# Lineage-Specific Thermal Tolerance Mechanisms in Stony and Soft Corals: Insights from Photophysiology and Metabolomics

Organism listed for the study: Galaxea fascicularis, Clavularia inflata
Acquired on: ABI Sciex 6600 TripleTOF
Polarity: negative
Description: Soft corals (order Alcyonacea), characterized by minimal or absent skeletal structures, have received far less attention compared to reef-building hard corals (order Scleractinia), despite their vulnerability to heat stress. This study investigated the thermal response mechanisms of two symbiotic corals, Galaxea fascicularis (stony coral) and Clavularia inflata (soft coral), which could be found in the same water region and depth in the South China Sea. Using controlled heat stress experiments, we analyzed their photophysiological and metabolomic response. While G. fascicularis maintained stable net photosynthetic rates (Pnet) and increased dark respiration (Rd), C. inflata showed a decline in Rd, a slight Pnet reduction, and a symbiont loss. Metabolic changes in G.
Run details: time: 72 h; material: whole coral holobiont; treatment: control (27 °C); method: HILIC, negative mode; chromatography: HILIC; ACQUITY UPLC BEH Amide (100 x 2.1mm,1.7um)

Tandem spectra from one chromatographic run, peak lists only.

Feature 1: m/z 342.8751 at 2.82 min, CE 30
59.0132;29
130.8883;29
201.0218;54
248.9733;100

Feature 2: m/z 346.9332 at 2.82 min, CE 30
248.9766;100

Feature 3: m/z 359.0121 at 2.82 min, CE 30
59.0135;100
87.9730;61
142.9695;68
144.9728;78
173.0116;64
216.9975;24

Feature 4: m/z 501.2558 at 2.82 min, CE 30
118.0511;7
127.0176;13
142.9700;6
173.0587;4
197.0892;25
213.0882;61
214.1161;5
322.1735;17
326.1832;20
339.1986;15
383.1906;89
385.2476;29
393.1828;29
400.2213;19
411.1901;20
411.2172;10
457.2286;100
501.2631;27

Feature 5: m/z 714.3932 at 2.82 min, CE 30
365.3093;10
409.3120;31
583.3689;16
628.4144;100
628.4472;20
662.3915;10
664.4261;15
664.4412;7

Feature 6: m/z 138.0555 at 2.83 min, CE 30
108.0209;100

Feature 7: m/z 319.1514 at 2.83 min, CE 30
41.9986;61
252.9871;100

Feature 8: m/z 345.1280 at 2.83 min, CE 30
140.0370;12
149.0358;100
162.0585;13
198.0395;58

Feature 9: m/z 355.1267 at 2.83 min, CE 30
42.0005;45
105.0474;43
123.9489;15
140.9730;29
155.0896;35
208.1171;100

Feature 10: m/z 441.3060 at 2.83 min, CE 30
116.0766;11
129.1032;4
441.3010;100

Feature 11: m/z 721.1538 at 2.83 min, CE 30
613.1910;5
626.1733;8
641.1727;5
654.1394;4
671.1625;22
685.1799;100
721.1558;9

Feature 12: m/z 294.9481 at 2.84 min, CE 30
130.8912;61
152.9408;49
156.0644;100
